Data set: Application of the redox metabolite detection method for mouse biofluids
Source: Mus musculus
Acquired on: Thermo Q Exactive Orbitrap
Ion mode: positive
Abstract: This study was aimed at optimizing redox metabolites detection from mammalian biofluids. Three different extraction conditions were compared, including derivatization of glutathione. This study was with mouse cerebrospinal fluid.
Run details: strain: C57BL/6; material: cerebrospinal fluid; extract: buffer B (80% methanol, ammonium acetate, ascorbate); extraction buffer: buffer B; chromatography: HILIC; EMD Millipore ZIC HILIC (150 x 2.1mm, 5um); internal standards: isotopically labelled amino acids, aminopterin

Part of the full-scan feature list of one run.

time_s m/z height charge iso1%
739 137.046 2.2e4 - -
739 250.051 2.1e4 - -
739 165.068 2.0e4 - -
739 215.164 1.8e4 - -
739 99.055 1.7e4 - -
741 252.123 2.7e4 - -
741 206.067 2.5e4 - -
741 120.044 2.0e4 - -
741 197.017 2.0e4 - -
741 220.177 2.0e4 - -
743 265.179 4.1e4 - -
743 357.282 3.1e4 - -
743 708.487 2.9e4 - -
743 140.959 2.6e4 - -
743 234.149 2.2e4 - -
743 101.107 2.0e4 - -
743 289.273 2.0e4 - -
743 91.054 1.9e4 - -
743 131.118 1.8e4 - -
745 526.431 4.2e4 - -
745 170.165 2.8e4 - -
745 220.133 2.5e4 - -
745 251.070 2.1e4 - -
745 308.279 2.0e4 - -
745 157.086 1.8e4 - -
745 126.055 1.7e4 - -
745 588.446 1.7e4 - -
747 168.123 4.0e4 - -
747 190.050 2.9e4 - -
747 180.044 2.4e4 - -
750 150.027 3.6e4 - -
750 186.912 2.7e4 - -
750 287.221 2.5e4 - -
750 74.060 2.3e4 - -
750 142.086 2.3e4 - -
750 188.942 2.1e4 - -
752 156.150 2.8e4 - -
752 206.067 2.8e4 - -
752 239.128 2.3e4 - -
752 143.118 2.2e4 - -
752 153.102 2.2e4 - -
752 278.268 2.2e4 - -
752 223.064 2.1e4 - -
752 273.253 2.1e4 - -
752 344.227 2.0e4 - -
754 125.038 4.5e4 - -
754 137.984 3.8e4 - -
754 758.219 3.4e4 - -
754 240.142 3.2e4 - -
754 460.269 2.6e4 - -
754 131.086 2.4e4 - -
754 305.268 2.3e4 - -
754 309.227 2.3e4 - -
754 261.946 2.1e4 - -
754 74.079 1.8e4 - -
754 74.113 1.6e4 - -
756 298.187 7.9e4 - -
756 202.069 3.1e4 - -
756 154.134 2.9e4 - -
756 327.252 2.6e4 - -
756 170.129 2.6e4 - -
756 280.162 2.5e4 - -
756 221.074 2.3e4 - -
756 217.107 2.2e4 - -
756 124.112 2.2e4 - -
756 194.154 2.2e4 - -
756 380.336 1.9e4 - -
756 218.984 1.8e4 - -
758 100.024 4.5e4 - -
758 493.349 3.4e4 - -
758 230.140 3.1e4 - -
758 612.181 3.0e4 - -
758 107.070 2.4e4 - -
758 614.482 2.2e4 - -
761 236.113 3.3e4 - -
761 242.914 2.8e4 - -
761 317.149 2.5e4 - -
761 125.096 2.5e4 - -
761 188.129 2.3e4 - -
761 142.086 2.3e4 - -
763 268.190 2.1e4 - -
765 164.128 6.5e4 - -
765 250.038 4.1e4 - -
765 238.180 3.4e4 - -
765 220.133 2.6e4 - -
765 212.164 2.6e4 - -
765 237.169 2.5e4 - -
765 166.046 2.3e4 - -
765 311.944 1.6e4 - -
767 260.912 3.7e4 - -
767 253.179 3.3e4 - -
767 570.456 3.0e4 - -
767 218.895 3.0e4 - -
767 336.310 2.7e4 - -
767 126.066 2.3e4 - -
767 464.143 2.3e4 - -
767 384.252 2.1e4 - -
769 444.331 3.9e4 - -
769 312.167 3.2e4 - -
769 113.071 2.6e4 - -
769 274.944 2.5e4 - -
769 223.063 2.3e4 - -
769 292.908 2.1e4 - -
769 152.071 1.8e4 - -
772 116.071 6.4e4 - -
772 230.140 3.4e4 - -
772 115.112 2.8e4 - -
772 476.321 2.7e4 - -
772 197.017 2.6e4 - -
772 169.086 2.2e4 - -
772 309.227 2.0e4 - -
772 261.946 2.0e4 - -
772 143.048 1.7e4 - -
774 128.071 2.9e4 - -
774 168.123 2.7e4 - -
774 250.891 1.9e4 - -
774 362.210 1.9e4 - -
774 162.099 1.9e4 - -
776 192.142 3.8e4 - -
776 178.131 3.2e4 - -
776 280.104 3.0e4 - -
776 127.112 2.3e4 - -
776 126.066 2.0e4 - -
776 364.136 1.8e4 - -
776 185.154 1.6e4 - -
778 74.098 6.5e4 - -
778 120.972 6.2e4 - -
778 133.097 5.1e4 - -
778 144.066 4.3e4 - -
778 165.088 4.3e4 - -
778 125.038 4.3e4 - -
778 240.096 3.4e4 - -
778 127.087 3.0e4 - -
778 137.046 2.9e4 - -
778 154.134 2.8e4 - -
778 140.959 2.8e4 - -
778 124.112 2.5e4 - -
778 247.226 2.3e4 - -
778 233.967 2.1e4 - -
778 156.102 2.0e4 - -
778 74.079 2.0e4 - -
778 156.150 1.7e4 - -
778 237.001 1.5e4 - -
780 132.077 6.5e4 - -
780 409.183 4.3e4 - -
780 203.223 3.9e4 - -
780 449.366 3.1e4 - -
780 141.139 3.0e4 - -
780 143.082 2.9e4 - -
780 172.097 2.9e4 - -
780 460.269 2.8e4 - -
780 170.118 2.7e4 - -
780 297.057 2.6e4 - -
780 375.937 2.5e4 - -
780 238.180 2.3e4 - -
780 252.123 2.3e4 - -
780 621.439 2.1e4 - -
780 512.415 2.1e4 - -
780 197.154 2.0e4 - -
780 142.086 1.7e4 - -
782 157.122 2.4e4 - -
782 230.175 2.2e4 - -
782 173.153 1.7e4 - -
785 327.078 3.4e4 - -
785 468.389 3.2e4 - -
785 230.140 2.8e4 - -
785 194.154 2.6e4 - -
785 186.185 2.6e4 - -
785 208.191 2.2e4 - -
785 280.162 2.2e4 - -
785 206.067 2.2e4 - -
787 232.169 3.1e4 - -
787 685.202 3.0e4 - -
787 197.017 2.4e4 - -
787 472.339 2.3e4 - -
787 115.075 2.3e4 - -
789 493.349 3.5e4 - -
789 225.196 3.2e4 - -
789 327.252 3.2e4 - -
789 244.190 3.0e4 - -
789 183.102 2.7e4 - -
789 277.179 2.7e4 - -
789 115.112 2.4e4 - -
789 143.118 2.4e4 - -
789 362.210 2.3e4 - -
789 120.044 2.2e4 - -
789 182.024 1.8e4 - -
791 113.071 5.4e4 - -
791 174.992 3.3e4 - -
791 130.933 2.7e4 - -
791 126.103 2.5e4 - -
791 220.182 2.4e4 - -
791 187.144 2.4e4 - -
791 114.066 2.4e4 - -
791 425.287 2.3e4 - -
791 123.080 2.3e4 - -
791 170.129 2.2e4 - -
791 140.126 2.2e4 - -
791 380.336 2.0e4 - -
791 188.942 1.9e4 - -
